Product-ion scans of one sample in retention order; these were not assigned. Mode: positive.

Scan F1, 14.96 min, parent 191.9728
m 5-20%: 100.966; 102.951; 124.090; 131.973; 133.970; 141.961; 148.988; 171.987
s 20-50%: 98.979; 121.969; 149.959; 150.968; 159.971; 162.991; 167.972; 173.987
vs 50-100%: 132.959; 164.987

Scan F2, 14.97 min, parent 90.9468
w 0-5%: 81.938; 88.005; 88.023; 89.004
m 5-20%: 78.000; 90.949
vs 50-100%: 87.005

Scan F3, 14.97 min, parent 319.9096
m 5-20%: 99.002; 162.880; 174.906; 177.839; 195.874; 200.870; 298.828
s 20-50%: 180.890; 198.898; 208.895; 214.882; 236.835; 248.901; 274.853; 294.899; 296.903
vs 50-100%: 267.897; 295.891

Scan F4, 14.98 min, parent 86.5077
w 0-5%: 82.066
m 5-20%: 74.939; 77.999; 78.998; 81.939; 82.998; 84.012
vs 50-100%: 84.960

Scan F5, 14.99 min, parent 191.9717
m 5-20%: 88.953; 90.904; 90.946; 113.965; 128.986; 132.960; 148.989; 149.013; 149.956; 153.977; 166.983; 173.964; 174.989; 182.995; 188.925
s 20-50%: 150.969; 167.969
vs 50-100%: 164.986

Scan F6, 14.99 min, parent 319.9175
m 5-20%: 118.944; 148.995; 162.880; 163.887; 173.987; 188.887; 190.882; 208.879; 238.292; 249.892
s 20-50%: 180.889; 181.892; 272.861; 290.912; 294.908; 296.894
vs 50-100%: 267.900; 295.891

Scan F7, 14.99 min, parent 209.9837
m 5-20%: 84.942; 86.954; 112.030; 118.966; 136.076; 154.085; 161.968; 170.912; 170.955; 180.898; 189.974; 208.135
s 20-50%: 102.971; 125.991; 144.000; 167.015; 188.018
vs 50-100%: 84.962

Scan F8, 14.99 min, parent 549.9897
w 0-5%: 151.981; 184.952; 453.962; 494.823; 526.509; 535.999; 539.997
m 5-20%: 95.013; 115.959; 133.972; 525.994; 527.500; 527.996; 539.007; 539.501; 545.951
vs 50-100%: 526.995; 538.502

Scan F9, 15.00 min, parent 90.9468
w 0-5%: 82.998; 88.007; 88.952
m 5-20%: 78.000; 90.950
vs 50-100%: 87.005

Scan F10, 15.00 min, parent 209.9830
m 5-20%: 97.972; 97.991; 130.962; 132.958; 155.968; 165.976; 167.970; 168.958; 169.990; 181.988; 186.998; 188.924; 189.930; 205.996
s 20-50%: 143.995; 162.011
vs 50-100%: 84.960; 125.988

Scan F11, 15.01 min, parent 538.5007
m 5-20%: 220.907; 231.892; 319.866; 325.838; 377.967; 380.329; 496.276; 501.512; 503.358; 513.746
s 20-50%: 466.755; 467.773; 474.783; 510.520; 519.008
vs 50-100%: 498.493; 507.500; 510.009

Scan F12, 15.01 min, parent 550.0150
w 0-5%: 74.934; 95.011; 129.105; 151.981; 175.993; 321.930; 379.818; 526.774; 529.011
m 5-20%: 526.006; 537.506; 545.957
s 20-50%: 115.961; 133.970; 527.495; 539.003
vs 50-100%: 526.991; 538.503

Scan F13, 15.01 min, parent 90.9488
w 0-5%: 88.004; 88.026
m 5-20%: 78.000; 90.949
vs 50-100%: 87.005

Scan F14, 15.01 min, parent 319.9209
s 20-50%: 198.898; 213.888; 240.907; 249.884; 250.889; 254.847; 255.877; 260.887; 272.853; 278.890; 282.923; 283.895; 290.910; 291.914; 292.926; 296.898
vs 50-100%: 267.898; 295.900

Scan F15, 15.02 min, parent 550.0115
w 0-5%: 131.974; 411.944; 453.952; 526.502; 529.493; 538.012
m 5-20%: 115.961; 133.972; 525.999; 528.003; 537.504; 539.000; 539.504; 539.996; 540.505
s 20-50%: 527.500
vs 50-100%: 526.994; 538.502

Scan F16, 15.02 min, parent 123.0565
w 0-5%: 98.950; 110.020
m 5-20%: 75.951; 80.051; 81.938; 100.946; 102.978; 108.962; 109.947; 111.970; 112.966; 115.942; 115.966
s 20-50%: 90.949; 113.964; 117.960
vs 50-100%: 99.949; 123.055

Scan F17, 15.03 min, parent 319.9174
m 5-20%: 132.957; 177.865; 190.885; 199.907; 213.886; 257.959; 277.883; 278.847; 278.885
s 20-50%: 198.899; 218.866; 249.883; 260.878; 272.856; 296.898
vs 50-100%: 180.889; 267.895; 295.890

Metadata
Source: Mus musculus
Mass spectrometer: maXis
Health: autism spectrum disorder model
Study: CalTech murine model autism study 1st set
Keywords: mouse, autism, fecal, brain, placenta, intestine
